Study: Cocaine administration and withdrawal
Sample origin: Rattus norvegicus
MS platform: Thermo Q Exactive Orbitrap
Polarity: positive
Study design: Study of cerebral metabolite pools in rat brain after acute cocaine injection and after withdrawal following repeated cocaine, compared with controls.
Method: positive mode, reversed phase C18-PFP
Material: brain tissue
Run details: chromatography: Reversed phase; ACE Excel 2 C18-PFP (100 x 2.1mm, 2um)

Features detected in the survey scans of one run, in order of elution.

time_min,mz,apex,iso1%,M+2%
0.69,481.9,5.1e4,26,-
0.69,376.8,4.4e4,-,-
0.69,345.8,3.9e4,-,-
0.69,348.2,3.9e4,-,-
0.69,177.2,3.1e4,-,-
0.69,383.7,9.8e4,15,14
0.69,352.9,7.2e4,19,-
0.69,261.1,6.9e4,-,-
0.69,159.2,6.6e4,-,-
0.69,458.7,6.5e4,-,-
0.69,294.8,5.9e4,-,-
0.69,247.2,5.5e4,-,-
0.69,284.3,5.2e4,-,-
0.69,152.2,5.1e4,-,-
0.69,268.2,4.7e4,-,-
0.69,432.7,4.6e4,-,-
0.69,233.0,3.7e4,-,-
0.69,344.9,3.7e4,-,-
0.69,213.0,2.7e4,-,-
0.70,880.0,6.9e4,-,-
0.70,262.1,5.4e4,-,-
0.70,489.9,5.0e4,-,-
0.70,304.2,4.5e4,-,-
0.70,359.2,3.8e4,-,-
0.70,457.1,3.6e4,-,-
0.70,612.1,3.5e4,-,-
0.70,506.6,2.4e4,-,-
0.71,538.4,9.3e4,-,-
0.71,197.0,7.1e4,-,-
0.71,522.7,6.3e4,25,10
0.71,529.0,6.1e4,-,-
0.71,403.0,3.9e4,-,-
0.71,283.0,3.7e4,-,-
0.72,131.1,9.7e4,-,-
0.72,204.1,8.3e4,-,-
0.72,195.0,6.8e4,-,-
0.72,698.8,6.5e4,56,-
0.72,455.0,4.1e4,-,-
0.72,774.7,3.5e4,-,-
0.72,954.4,2.4e4,-,-
0.72,880.6,7.0e4,32,-
0.72,342.2,6.0e4,-,-
0.72,446.0,5.1e4,-,-
0.72,196.0,4.8e4,-,-
0.72,434.6,3.5e4,-,-
0.72,787.6,3.4e4,-,-
0.72,270.9,2.9e4,-,-
0.72,676.3,2.8e4,-,-
0.72,741.2,2.3e4,-,-
0.73,207.1,7.8e4,-,-
0.73,666.7,7.0e4,22,-
0.73,715.9,2.8e4,-,-
0.73,699.7,2.6e4,-,-
0.73,954.7,2.5e4,-,-
0.74,337.1,5.2e4,27,-
0.74,799.6,4.8e4,32,-
0.74,302.9,4.0e4,-,-
0.74,612.5,3.5e4,-,-
0.74,157.2,3.0e4,-,-
0.74,295.9,2.4e4,-,-
0.74,213.9,6.6e4,-,-
0.74,288.0,6.0e4,-,-
0.74,847.3,5.2e4,-,-
0.74,238.1,5.1e4,-,-
0.74,230.3,4.4e4,-,-
0.74,845.7,3.4e4,-,-
0.74,374.2,3.0e4,-,-
0.75,109.6,8.0e4,-,-
0.75,846.6,7.6e4,-,-
0.75,944.6,6.0e4,29,10
0.75,126.0,4.3e4,-,-
0.75,620.0,4.0e4,-,-
0.75,863.8,3.2e4,-,-
0.76,161.2,5.6e4,-,-
0.76,602.0,2.5e4,-,-
0.77,676.8,6.3e4,-,-
0.77,218.2,2.5e4,-,-
0.77,369.8,6.8e4,-,-
0.77,235.1,6.6e4,16,-
0.77,302.0,6.0e4,-,-
0.77,266.1,5.9e4,-,-
0.77,137.2,5.1e4,-,-
0.77,155.1,3.2e4,-,-
0.77,219.1,3.0e4,-,-
0.77,443.7,2.6e4,-,-
0.78,427.0,1.0e5,-,-
0.78,198.1,9.8e4,-,-
0.78,596.8,4.8e4,44,-
0.78,276.3,3.2e4,-,-
0.78,857.6,2.9e4,30,-
0.79,856.7,5.0e4,37,17
0.79,525.1,4.6e4,-,-
0.79,605.9,2.8e4,-,-
0.80,428.8,1.0e5,13,-
0.80,775.5,9.7e4,27,11
0.80,856.1,5.3e4,-,-
0.80,428.0,4.9e4,-,-
0.80,486.1,4.9e4,-,-
0.80,774.8,3.7e4,-,-
0.80,564.7,2.4e4,28,-
